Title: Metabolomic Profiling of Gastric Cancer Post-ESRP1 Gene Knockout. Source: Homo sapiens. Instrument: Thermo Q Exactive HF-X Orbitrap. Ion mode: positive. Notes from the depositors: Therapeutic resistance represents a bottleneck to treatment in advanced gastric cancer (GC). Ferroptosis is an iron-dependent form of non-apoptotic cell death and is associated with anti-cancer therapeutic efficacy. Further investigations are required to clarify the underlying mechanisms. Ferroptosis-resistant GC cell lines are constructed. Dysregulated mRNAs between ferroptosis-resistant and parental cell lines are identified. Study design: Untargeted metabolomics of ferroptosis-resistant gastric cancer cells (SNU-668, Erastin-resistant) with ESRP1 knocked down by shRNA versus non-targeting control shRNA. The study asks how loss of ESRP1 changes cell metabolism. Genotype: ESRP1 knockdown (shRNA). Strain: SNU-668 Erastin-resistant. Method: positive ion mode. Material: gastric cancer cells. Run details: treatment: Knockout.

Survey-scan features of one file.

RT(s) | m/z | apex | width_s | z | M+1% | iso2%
62 | 113.0347 | 1.1e7 | 10 | 1 | 5 | -
62 | 245.0764 | 2.5e6 | 6 | - | - | -
62 | 313.0510 | 2.1e6 | 8 | - | - | -
62 | 283.0321 | 1.4e6 | 4 | - | - | -
62 | 82.5375 | 6.5e6 | 11 | - | - | -
62 | 258.1096 | 6.0e6 | 10 | - | - | -
62 | 230.1859 | 1.3e6 | 5 | - | - | -
62 | 179.9905 | 1.0e6 | 51 | - | - | -
62 | 115.0755 | 9.8e5 | 8 | - | - | -
62 | 84.0849 | 8.0e5 | 2 | - | - | -
62 | 102.0552 | 1.2e6 | 67 | - | - | -
62 | 155.0425 | 8.7e5 | 7 | - | - | -
62 | 207.9853 | 8.5e5 | 49 | - | - | -
62 | 268.0615 | 8.2e5 | 3 | - | - | -
62 | 101.0964 | 7.8e5 | 4 | - | - | -
63 | 95.0495 | 6.8e6 | 5 | 1 | 8 | -
63 | 382.0137 | 9.3e5 | 5 | - | - | -
63 | 214.0585 | 8.6e5 | 7 | - | - | -
63 | 119.0492 | 1.0e7 | 3 | 1 | 9 | -
63 | 91.0546 | 9.7e6 | 2 | 1 | 9 | -
63 | 149.0232 | 9.4e6 | 44 | - | - | -
63 | 147.0439 | 8.7e6 | 9 | 1 | 11 | -
63 | 322.0761 | 5.5e6 | 4 | 1 | 14 | -
63 | 344.0580 | 5.2e6 | 8 | 1 | 18 | -
63 | 220.0366 | 4.1e6 | 8 | - | - | -
63 | 360.0320 | 3.2e6 | 7 | 1 | 15 | -
63 | 453.1705 | 1.6e6 | 3 | - | - | -
63 | 107.0494 | 1.2e6 | 12 | - | - | -
63 | 503.1494 | 1.2e6 | 4 | - | - | -
63 | 235.0742 | 9.8e5 | 9 | - | - | -
64 | 204.0628 | 7.6e6 | 8 | 1 | 10 | -
64 | 121.0649 | 6.5e6 | 39 | - | - | -
64 | 137.0594 | 2.7e6 | 26 | - | - | -
64 | 226.0446 | 1.3e6 | 4 | - | - | -
64 | 118.0652 | 9.5e5 | 10 | - | - | -
64 | 304.0658 | 8.4e5 | 4 | - | - | -
64 | 137.0789 | 3.9e6 | 7 | - | - | -
64 | 87.0939 | 1.1e6 | 14 | - | - | -
65 | 114.0735 | 7.6e6 | 17 | - | - | -
65 | 136.0215 | 1.4e6 | 128 | - | - | -
65 | 327.0790 | 1.2e6 | 7 | - | - | -
65 | 305.0972 | 9.6e5 | 5 | - | - | -
65 | 116.0707 | 1.3e7 | 18 | - | - | -
65 | 82.0656 | 1.0e7 | 14 | - | - | -
65 | 260.1600 | 1.2e6 | 5 | - | - | -
66 | 154.0472 | 2.2e6 | 14 | - | - | -
66 | 132.0658 | 1.7e6 | 4 | - | - | -
66 | 70.0657 | 1.4e6 | 18 | - | - | -
68 | 233.1492 | 1.3e6 | 9 | - | - | -
68 | 86.0937 | 1.6e6 | 8 | - | - | -
70 | 233.1127 | 1.6e6 | 12 | - | - | -
70 | 170.0576 | 1.1e6 | 8 | - | - | -
70 | 218.0870 | 8.4e5 | 10 | - | - | -
71 | 154.0837 | 6.8e6 | 9 | 1 | 11 | -
71 | 200.0765 | 1.3e6 | 10 | - | - | -
71 | 118.0864 | 6.5e6 | 2 | - | - | -
72 | 192.0395 | 1.3e6 | 7 | - | - | -
72 | 176.0656 | 2.4e6 | 7 | - | - | -
72 | 203.0523 | 7.9e5 | 9 | - | - | -
73 | 132.1299 | 4.3e6 | 3 | - | - | -
74 | 280.0914 | 8.2e5 | 9 | - | - | -
75 | 112.8959 | 1.1e6 | 14 | - | - | -
75 | 135.0028 | 8.1e5 | 12 | - | - | -
76 | 194.1174 | 1.7e6 | 8 | - | - | -
77 | 152.0565 | 1.3e6 | 4 | - | - | -
77 | 137.0594 | 1.9e6 | 8 | - | - | -
77 | 118.0864 | 8.2e6 | 33 | - | - | -
78 | 104.1073 | 8.2e6 | 26 | - | - | -
78 | 90.0554 | 4.3e6 | 31 | - | - | -
78 | 110.0089 | 3.7e6 | 40 | - | - | -
78 | 111.1170 | 2.0e6 | 9 | - | - | -
78 | 76.0398 | 1.1e6 | 35 | - | - | -
79 | 132.0768 | 4.3e6 | 7 | - | - | -
79 | 119.0856 | 3.5e6 | 25 | - | - | -
79 | 86.0605 | 9.6e5 | 34 | - | - | -
80 | 162.0582 | 1.2e7 | 2 | 1 | 10 | 5
80 | 284.0984 | 7.1e6 | 2 | 1 | 13 | -
80 | 203.1388 | 6.1e6 | 2 | - | - | -
80 | 138.0428 | 4.9e6 | 3 | - | - | -
80 | 265.0848 | 4.8e6 | 2 | - | - | -
80 | 366.1322 | 3.8e6 | 2 | 1 | 11 | -
80 | 364.0645 | 3.7e6 | 3 | - | - | -
80 | 261.1440 | 2.9e6 | 2 | - | - | -
80 | 215.1388 | 2.8e6 | 2 | - | - | -
80 | 216.6171 | 2.7e6 | 4 | 2 | 29 | -
80 | 361.1710 | 2.5e6 | 3 | - | - | -
80 | 239.1021 | 2.5e6 | 3 | - | - | -
80 | 127.0503 | 1.8e6 | 3 | - | - | -
80 | 288.2024 | 1.7e6 | 2 | - | - | -
80 | 280.1287 | 1.7e6 | 3 | - | - | -
80 | 270.1443 | 1.7e6 | 3 | - | - | -
80 | 262.1644 | 1.7e6 | 2 | 2 | 35 | -
80 | 119.0353 | 1.6e6 | 3 | - | - | -
80 | 333.1762 | 1.5e6 | 3 | - | - | -
80 | 99.0808 | 1.4e6 | 102 | - | - | -
80 | 184.6181 | 1.4e6 | 2 | - | - | -
80 | 276.1550 | 1.3e6 | 2 | - | - | -
80 | 457.2033 | 1.1e6 | 2 | - | - | -
80 | 327.1654 | 1.1e6 | 2 | - | - | -
80 | 310.1520 | 1.1e6 | 2 | - | - | -
